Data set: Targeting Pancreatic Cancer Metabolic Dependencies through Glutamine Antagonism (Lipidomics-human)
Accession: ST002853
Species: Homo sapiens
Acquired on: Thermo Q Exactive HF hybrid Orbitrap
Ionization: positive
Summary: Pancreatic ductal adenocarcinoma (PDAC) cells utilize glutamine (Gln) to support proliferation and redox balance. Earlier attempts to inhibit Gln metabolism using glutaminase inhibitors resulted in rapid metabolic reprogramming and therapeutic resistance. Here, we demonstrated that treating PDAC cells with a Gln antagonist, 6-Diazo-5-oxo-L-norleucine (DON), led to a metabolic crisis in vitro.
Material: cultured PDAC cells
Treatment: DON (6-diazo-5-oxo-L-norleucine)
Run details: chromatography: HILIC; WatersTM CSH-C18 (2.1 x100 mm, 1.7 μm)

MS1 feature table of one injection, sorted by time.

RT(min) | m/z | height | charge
7.55 | 121.472 | 9.5e4 | -
7.55 | 121.495 | 8.1e4 | -
7.55 | 77.779 | 6.9e4 | -
7.55 | 77.734 | 6.4e4 | -
7.55 | 110.035 | 4.2e4 | -
7.55 | 164.070 | 3.8e4 | -
7.55 | 200.139 | 2.4e4 | -
7.55 | 203.435 | 2.4e4 | -
7.55 | 204.815 | 2.4e4 | -
7.57 | 136.064 | 1.8e5 | -
7.57 | 110.072 | 1.5e5 | -
7.57 | 88.076 | 9.0e4 | -
7.57 | 125.107 | 6.8e4 | -
7.57 | 166.097 | 6.1e4 | -
7.57 | 204.817 | 3.7e4 | -
7.57 | 121.497 | 3.4e4 | -
7.57 | 198.088 | 3.1e4 | -
7.57 | 145.014 | 2.5e4 | -
7.57 | 108.081 | 2.4e4 | -
7.59 | 205.121 | 1.2e5 | -
7.59 | 77.745 | 9.9e4 | -
7.59 | 77.768 | 9.7e4 | -
7.59 | 86.061 | 8.9e4 | -
7.59 | 145.050 | 7.1e4 | -
7.59 | 203.432 | 3.7e4 | -
7.59 | 463.159 | 3.4e4 | -
7.59 | 157.074 | 3.3e4 | -
7.59 | 344.227 | 3.2e4 | -
7.59 | 265.144 | 2.3e4 | -
7.59 | 365.207 | 2.3e4 | -
7.61 | 144.102 | 1.4e5 | -
7.61 | 171.076 | 1.1e5 | -
7.61 | 269.087 | 7.9e4 | -
7.61 | 144.066 | 6.2e4 | -
7.61 | 130.023 | 5.8e4 | -
7.61 | 127.062 | 4.8e4 | -
7.61 | 100.112 | 4.8e4 | -
7.61 | 327.007 | 3.2e4 | -
7.61 | 144.951 | 2.9e4 | -
7.61 | 203.487 | 2.7e4 | -
7.61 | 175.071 | 2.6e4 | -
7.61 | 191.111 | 2.6e4 | -
7.61 | 204.762 | 2.5e4 | -
7.61 | 171.959 | 2.5e4 | -
7.61 | 121.526 | 2.4e4 | -
7.61 | 248.170 | 2.3e4 | -
7.61 | 197.053 | 2.3e4 | -
7.61 | 121.428 | 2.3e4 | -
7.63 | 300.120 | 3.6e4 | -
7.63 | 174.014 | 3.2e4 | -
7.63 | 339.344 | 3.2e4 | -
7.63 | 186.112 | 3.2e4 | -
7.63 | 141.066 | 2.5e4 | -
7.63 | 187.058 | 2.4e4 | -
7.66 | 128.954 | 5.6e4 | -
7.66 | 275.146 | 3.0e4 | -
7.66 | 207.124 | 3.0e4 | -
7.68 | 307.043 | 1.1e5 | -
7.68 | 251.068 | 5.8e4 | -
7.68 | 127.123 | 4.6e4 | -
7.68 | 165.114 | 3.8e4 | -
7.68 | 113.054 | 3.6e4 | -
7.68 | 140.997 | 2.3e4 | -
7.70 | 119.090 | 1.3e5 | -
7.70 | 162.076 | 8.7e4 | -
7.70 | 121.514 | 8.6e4 | -
7.70 | 77.766 | 8.3e4 | -
7.70 | 292.073 | 5.0e4 | -
7.70 | 257.148 | 3.1e4 | -
7.70 | 211.069 | 3.0e4 | -
7.70 | 100.040 | 2.9e4 | -
7.70 | 137.984 | 2.8e4 | -
7.70 | 115.123 | 2.8e4 | -
7.70 | 214.180 | 2.6e4 | -
7.70 | 114.055 | 2.5e4 | -
7.70 | 217.107 | 2.5e4 | -
7.70 | 96.958 | 2.4e4 | -
7.70 | 363.117 | 2.3e4 | -
7.72 | 129.105 | 1.9e5 | -
7.72 | 268.104 | 1.3e5 | -
7.72 | 121.470 | 1.2e5 | -
7.72 | 77.744 | 1.0e5 | -
7.72 | 121.084 | 9.3e4 | -
7.72 | 485.977 | 8.3e4 | -
7.72 | 212.165 | 8.2e4 | -
7.72 | 130.086 | 7.7e4 | -
7.72 | 168.090 | 3.1e4 | -
7.72 | 109.102 | 3.1e4 | -
7.72 | 313.175 | 2.6e4 | -
7.72 | 348.174 | 2.6e4 | -
7.72 | 184.064 | 2.6e4 | -
7.74 | 212.039 | 1.4e5 | -
7.74 | 118.063 | 1.2e5 | -
7.74 | 101.108 | 2.6e4 | -
7.74 | 216.226 | 2.4e4 | -
7.77 | 77.746 | 9.5e4 | -
7.77 | 274.051 | 7.7e4 | -
7.77 | 151.097 | 4.3e4 | -
7.77 | 87.092 | 2.8e4 | -
7.77 | 338.155 | 2.5e4 | -
7.77 | 328.159 | 2.3e4 | -
7.79 | 155.154 | 8.9e4 | -
7.79 | 77.733 | 7.6e4 | -
7.79 | 121.449 | 7.3e4 | -
7.79 | 252.118 | 5.2e4 | -
7.79 | 173.129 | 3.9e4 | -
7.79 | 257.000 | 3.0e4 | -
7.81 | 150.058 | 1.8e5 | -
7.81 | 118.064 | 1.8e5 | -
7.81 | 176.066 | 1.8e5 | -
7.81 | 118.110 | 1.7e5 | -
7.81 | 77.767 | 1.3e5 | -
7.81 | 139.149 | 1.2e5 | -
7.81 | 121.515 | 1.1e5 | -
7.81 | 121.493 | 1.0e5 | -
7.81 | 92.127 | 8.8e4 | -
7.81 | 77.779 | 6.3e4 | -
7.81 | 456.204 | 4.5e4 | -
7.81 | 486.156 | 3.9e4 | -
7.81 | 121.505 | 3.4e4 | -
7.81 | 77.760 | 3.0e4 | -
7.81 | 259.118 | 2.9e4 | -
7.81 | 259.078 | 2.8e4 | -
7.81 | 121.525 | 2.6e4 | -
7.81 | 136.022 | 2.4e4 | -
7.83 | 79.042 | 1.2e5 | -
7.83 | 77.744 | 9.5e4 | -
7.83 | 217.082 | 8.4e4 | -
7.83 | 432.237 | 7.5e4 | -
7.83 | 121.538 | 7.2e4 | -
7.83 | 364.151 | 6.7e4 | -
7.83 | 485.985 | 6.4e4 | -
7.83 | 172.060 | 5.8e4 | -
7.83 | 124.042 | 5.5e4 | -
7.83 | 75.056 | 5.1e4 | -
7.83 | 325.109 | 5.1e4 | -
7.83 | 276.068 | 4.9e4 | -
7.83 | 158.027 | 4.0e4 | -
7.83 | 117.103 | 3.9e4 | -
7.83 | 77.722 | 3.9e4 | -
7.83 | 236.096 | 3.8e4 | -
7.83 | 439.255 | 3.8e4 | -
7.83 | 121.427 | 3.5e4 | -
7.83 | 423.276 | 3.1e4 | -
7.83 | 329.142 | 2.8e4 | -
7.83 | 349.088 | 2.7e4 | -
7.83 | 77.801 | 2.4e4 | -
7.85 | 91.107 | 2.0e5 | -
7.85 | 252.102 | 1.8e5 | -
7.85 | 342.169 | 1.6e5 | 1
7.85 | 121.472 | 1.4e5 | -
7.85 | 154.084 | 1.3e5 | -
7.85 | 77.768 | 8.9e4 | -
7.85 | 416.260 | 8.5e4 | -
7.85 | 77.778 | 8.3e4 | -
7.85 | 115.076 | 7.1e4 | -
7.85 | 121.451 | 7.1e4 | -
7.85 | 370.233 | 6.8e4 | -
7.85 | 275.046 | 5.8e4 | -
7.85 | 140.068 | 5.7e4 | -
7.85 | 301.143 | 5.2e4 | -
7.85 | 349.187 | 4.6e4 | -
7.85 | 327.106 | 3.5e4 | -
7.85 | 121.523 | 3.1e4 | -
7.85 | 438.241 | 3.1e4 | -
7.85 | 82.052 | 3.0e4 | -
7.85 | 228.232 | 2.9e4 | -
7.85 | 138.122 | 2.9e4 | -
7.85 | 235.050 | 2.9e4 | -
7.85 | 115.087 | 2.7e4 | -
7.85 | 77.749 | 2.3e4 | -
7.85 | 93.481 | 2.3e4 | -
7.87 | 70.066 | 1.9e5 | -
7.87 | 77.767 | 1.2e5 | -
7.87 | 77.745 | 1.2e5 | -
7.87 | 248.149 | 1.1e5 | -
7.87 | 121.517 | 1.0e5 | -
7.87 | 373.204 | 9.4e4 | -
7.87 | 74.087 | 8.9e4 | -
7.87 | 127.073 | 8.1e4 | -
7.87 | 131.771 | 5.4e4 | -
7.87 | 347.091 | 5.3e4 | -
7.87 | 77.771 | 4.7e4 | -
7.87 | 132.434 | 4.7e4 | -
7.87 | 129.066 | 4.4e4 | -
7.87 | 121.519 | 3.8e4 | -
7.87 | 485.804 | 3.6e4 | -
7.87 | 77.747 | 3.5e4 | -
7.87 | 97.065 | 3.1e4 | -
7.87 | 77.735 | 3.1e4 | -
7.87 | 121.499 | 3.0e4 | -
7.87 | 454.219 | 2.8e4 | -
7.89 | 194.048 | 1.3e5 | -
7.89 | 236.124 | 1.1e5 | -
7.89 | 176.038 | 1.0e5 | -
7.89 | 121.538 | 6.9e4 | -
7.89 | 262.128 | 6.8e4 | -
7.89 | 205.082 | 5.8e4 | -
7.89 | 326.192 | 5.6e4 | -
7.89 | 159.076 | 4.6e4 | -
